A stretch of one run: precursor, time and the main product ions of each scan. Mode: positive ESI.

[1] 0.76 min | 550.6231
133.9716(30);
214.9193(25);
298.3340(23);
375.2135(26);
433.9815(23);
439.0027(23);
510.2773(23);
525.6957(36);
526.9841(30);
527.2648(27);
527.4937(25);
531.4955(25);
539.5043(22);
550.6205(100)

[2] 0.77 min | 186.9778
114.9727(42);
115.9660(42);
118.9476(44);
119.9535(34);
126.9701(36);
135.9443(40);
142.9913(37);
144.9974(33);
150.9652(35);
163.9700(44);
164.0070(36);
181.9498(100);
181.9762(32);
182.9402(40)

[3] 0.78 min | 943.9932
267.2906(7);
468.0697(3);
487.8033(22);
623.9625(24);
705.7719(15);
762.6308(19);
767.9431(19);
782.4884(25);
817.2195(11);
830.8921(31);
922.0399(11);
943.9835(81);
943.9965(100)

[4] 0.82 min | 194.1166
100.9872(80);
115.9959(30);
137.0544(70);
142.9746(35);
147.0198(70);
170.9760(75);
172.9702(52);
175.0970(84);
176.9802(18);
177.0119(100);
177.0913(68);
190.9826(44)

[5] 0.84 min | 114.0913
97.0667(17);
114.0908(100)

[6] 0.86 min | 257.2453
83.0515(100);
89.0547(83);
129.0529(97);
130.9659(89);
163.0741(92);
177.0121(86);
189.0317(77);
192.1107(85);
197.0213(92);
205.0453(86);
218.0284(92);
219.2011(80);
237.9787(79);
240.1548(95)

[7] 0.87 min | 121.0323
84.9663(43);
88.0211(52);
96.9923(36);
102.0287(53);
102.0448(53);
104.0060(22);
106.0282(100);
109.0238(57)

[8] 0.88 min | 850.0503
236.9557(30);
237.9298(30);
249.9130(29);
279.8039(68);
337.9367(33);
388.9729(29);
411.9560(28);
480.4563(33);
514.2688(50);
524.3936(35);
694.7321(41);
741.8766(35);
807.9974(92);
850.0521(100)

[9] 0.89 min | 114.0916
113.0582(20);
113.9668(17);
114.0560(27);
114.0917(100)

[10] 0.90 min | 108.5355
78.9212(8);
87.0050(100);
88.0222(80);
96.0140(89);
97.0217(60)

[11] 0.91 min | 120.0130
84.9590(100);
96.9904(32);
97.0354(39);
102.9656(41);
104.1439(19);
109.0363(47);
113.9604(39);
115.0069(32);
116.9528(14)

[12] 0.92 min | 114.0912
92.8768(10);
114.0906(100)

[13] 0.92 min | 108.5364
81.0689(47);
84.9572(43);
86.2982(4);
87.0032(60);
97.5177(51);
98.5139(100);
106.5227(37)

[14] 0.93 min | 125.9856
84.9587(100);
108.9782(11);
115.7735(50)

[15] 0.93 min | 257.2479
85.0984(76);
99.0806(70);
103.0735(58);
118.1037(100);
139.1055(62);
157.0809(74);
169.0167(85);
187.1778(92);
191.1916(91);
203.1427(70);
209.1534(70);
236.0629(71);
238.2180(97);
239.1640(61)

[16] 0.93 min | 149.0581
78.9954(50);
84.9591(100);
90.9709(45);
105.0355(55);
108.9139(36);
129.9895(62);
130.0077(35);
132.0021(36)

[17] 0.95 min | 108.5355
81.9466(70);
87.0040(63);
95.0291(100)

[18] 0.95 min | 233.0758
97.9895(43);
113.9647(39);
123.0829(50);
167.9564(39);
169.9770(53);
174.0861(32);
192.9522(28);
214.9225(32);
217.1053(85);
217.1308(56);
218.2694(16);
233.0772(100)

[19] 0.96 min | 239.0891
95.0880(20);
111.1137(10);
125.1313(23);
163.0692(5);
178.1248(14);
217.1314(27);
223.1125(13);
239.0897(100)

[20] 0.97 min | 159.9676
97.9697(100);
105.8958(11);
113.9646(27);
114.0920(36);
131.9825(40);
141.0937(28);
141.9592(33);
143.9915(22);
159.9641(38)

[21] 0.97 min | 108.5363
87.0050(75);
87.8470(18);
95.5141(44);
97.5128(45);
98.5116(100);
100.5204(45)

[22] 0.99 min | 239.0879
123.1158(29);
124.1170(34);
135.1320(31);
181.0710(18);
182.9483(28);
198.9568(25);
205.1250(40);
218.0341(26);
221.0769(24);
221.1123(21);
223.1121(23);
231.0894(20);
234.0665(20);
239.0875(100)

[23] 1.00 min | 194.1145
124.0837(88);
136.0716(100);
138.9530(44);
150.0142(61);
153.0583(79);
163.0410(58);
175.0945(40);
177.1310(92);
182.0486(68)

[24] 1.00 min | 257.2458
145.1147(22);
156.9737(30);
168.9804(41);
195.1756(35);
209.8150(43);
210.9597(29);
211.1503(31);
213.9150(50);
229.1083(14);
234.0543(14);
247.0392(16);
251.2312(4);
257.2443(100)

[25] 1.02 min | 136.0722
119.0712(35);
125.0066(30);
133.0510(48);
136.0712(100)

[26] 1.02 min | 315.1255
95.0851(33);
105.0289(27);
149.0574(100);
150.0604(44);
163.0714(27);
179.0117(35);
234.0603(23);
256.1068(35);
257.0717(31);
263.0696(24);
295.0694(39);
295.1881(32);
313.2014(27);
313.2202(25)

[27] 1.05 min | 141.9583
82.0220(77);
97.9618(26);
100.0266(100);
125.1044(54);
131.9778(13)

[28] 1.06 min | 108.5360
87.0068(100);
98.9816(20);
99.0034(36)

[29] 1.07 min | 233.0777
111.0883(47);
112.9123(46);
155.0617(43);
171.0930(54);
173.0761(96);
182.1210(56);
187.0090(49);
191.0677(100);
199.1194(58);
206.0141(43);
206.0741(35);
217.1071(92);
218.1339(39);
233.0763(36)

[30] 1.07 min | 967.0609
155.0815(36);
235.1016(31);
314.9812(24);
321.9235(24);
341.9385(26);
397.0193(31);
424.9308(26);
433.9429(24);
563.9843(27);
669.9835(24);
808.0118(32);
921.9285(36);
921.9955(100);
922.9913(35)

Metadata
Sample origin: Homo sapiens
MS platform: maXis
Sample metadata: method: C18 reverse phase, ESI positive, maXis Impact HD; extract: ethanol-water (1:1); material: skin swab, pinky finger
Data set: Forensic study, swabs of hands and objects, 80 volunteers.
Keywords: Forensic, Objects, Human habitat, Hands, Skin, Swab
